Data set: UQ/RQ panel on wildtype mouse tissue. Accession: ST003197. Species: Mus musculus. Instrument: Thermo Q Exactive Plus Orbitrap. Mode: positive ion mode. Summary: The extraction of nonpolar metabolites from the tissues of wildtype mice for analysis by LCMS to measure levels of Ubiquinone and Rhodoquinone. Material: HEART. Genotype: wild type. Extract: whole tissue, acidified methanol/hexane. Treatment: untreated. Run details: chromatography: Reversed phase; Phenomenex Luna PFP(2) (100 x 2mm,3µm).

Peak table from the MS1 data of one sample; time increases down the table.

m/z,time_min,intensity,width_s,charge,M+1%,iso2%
881.566,1.24,1.4e4,1,-,-,-
811.612,1.25,2.3e4,2,-,-,-
902.570,1.26,1.4e4,1,-,-,-
852.513,1.26,2.0e4,11,1,46,-
832.511,1.26,1.6e4,20,-,-,-
907.592,1.26,1.4e4,2,-,-,-
908.524,1.27,1.8e4,1,-,-,-
878.546,1.27,1.2e4,1,-,-,-
808.593,1.27,2.4e4,9,-,-,-
858.513,1.27,1.2e4,2,-,-,-
931.531,1.28,1.6e4,20,-,-,-
804.565,1.28,1.4e4,5,-,-,-
801.695,1.29,1.5e4,1,-,-,-
817.549,1.29,1.4e4,2,-,-,-
883.522,1.29,1.2e4,4,-,-,-
881.598,1.29,1.8e4,2,-,-,-
834.518,1.29,1.8e4,2,1,49,-
928.585,1.29,1.4e4,13,-,-,-
908.532,1.29,1.3e4,3,-,-,-
804.580,1.29,1.3e4,1,-,-,-
740.526,1.30,1.3e4,31,-,-,-
763.611,1.30,2.9e4,7,-,-,-
841.567,1.30,2.1e4,25,-,-,-
793.864,1.31,1.5e4,3,-,-,-
957.529,1.31,1.2e4,10,-,-,-
865.581,1.31,1.3e4,6,-,-,-
801.681,1.31,1.6e4,4,-,-,-
845.675,1.31,1.2e4,2,-,-,-
902.571,1.32,1.3e4,1,-,-,-
846.630,1.33,1.2e4,2,-,-,-
793.863,1.33,1.6e4,3,-,-,-
806.538,1.33,1.2e4,2,-,-,-
858.514,1.33,1.2e4,2,-,-,-
808.599,1.33,2.0e4,2,-,-,-
844.677,1.33,1.6e4,2,-,-,-
881.572,1.34,1.4e4,2,-,-,-
804.557,1.34,1.2e4,4,-,-,-
864.567,1.35,1.8e4,38,-,-,-
886.546,1.35,1.8e4,69,-,-,-
858.516,1.35,1.5e4,6,-,-,-
772.560,1.36,1.2e4,4,-,-,-
801.691,1.36,1.7e4,3,-,-,-
908.527,1.36,1.4e4,6,-,-,-
883.526,1.36,1.2e4,3,-,-,-
811.617,1.37,2.9e4,18,-,-,-
763.592,1.37,2.2e4,2,-,-,-
686.201,1.37,1.4e4,32,-,-,-
912.558,1.37,1.3e4,5,-,-,-
716.538,1.37,2.2e4,8,-,-,-
907.596,1.37,1.5e4,11,-,-,-
793.251,1.37,1.6e4,2,-,-,-
854.547,1.38,1.9e4,10,-,-,-
902.569,1.39,1.3e4,1,1,71,-
931.520,1.39,1.5e4,1,-,-,-
720.551,1.40,2.3e4,65,-,-,-
892.478,1.40,2.1e4,10,-,-,-
845.681,1.40,1.3e4,12,-,-,-
881.575,1.40,1.3e4,2,-,-,-
852.512,1.41,1.6e4,4,-,-,-
793.863,1.41,1.5e4,9,-,-,-
834.522,1.41,1.5e4,7,-,-,-
831.511,1.41,2.0e4,2,-,-,-
672.525,1.42,2.5e4,4,1,45,-
881.600,1.42,1.6e4,2,-,-,-
846.629,1.42,1.2e4,10,-,-,-
856.524,1.42,1.3e4,4,-,-,-
772.561,1.43,1.2e4,2,-,-,-
902.586,1.43,2.0e4,1,-,-,-
854.544,1.43,1.5e4,4,-,-,-
882.509,1.43,1.4e4,2,-,-,-
722.508,1.43,1.3e4,13,-,-,-
817.698,1.44,1.9e4,21,-,-,-
902.569,1.44,1.2e4,1,-,-,-
765.529,1.45,2.0e4,5,-,-,-
877.516,1.45,1.7e4,13,-,-,-
801.687,1.45,1.7e4,2,-,-,-
902.588,1.46,1.5e4,1,-,-,-
871.701,1.46,1.2e4,74,-,-,-
831.507,1.46,2.1e4,8,-,-,-
852.504,1.46,1.7e4,2,-,-,-
801.680,1.46,1.3e4,4,-,-,-
931.529,1.47,1.7e4,9,-,-,-
806.539,1.47,1.2e4,4,-,-,-
856.523,1.47,1.4e4,11,1,64,109
862.523,1.48,1.3e4,9,-,-,-
908.533,1.48,1.2e4,1,-,-,-
881.582,1.49,1.5e4,5,-,-,-
772.558,1.49,1.3e4,3,-,-,-
804.558,1.50,1.3e4,12,1,56,-
765.535,1.51,1.8e4,2,-,-,-
839.554,1.51,1.2e4,10,-,-,-
817.553,1.51,1.2e4,2,-,-,-
986.599,1.52,1.8e4,2,-,-,-
903.576,1.52,1.2e4,2,-,-,-
844.697,1.52,2.3e4,7,-,-,-
882.509,1.52,1.7e4,3,-,-,-
854.548,1.52,1.5e4,6,-,-,-
728.550,1.53,1.4e4,4,-,-,-
907.598,1.53,1.4e4,5,-,-,-
912.562,1.53,1.3e4,11,-,-,-
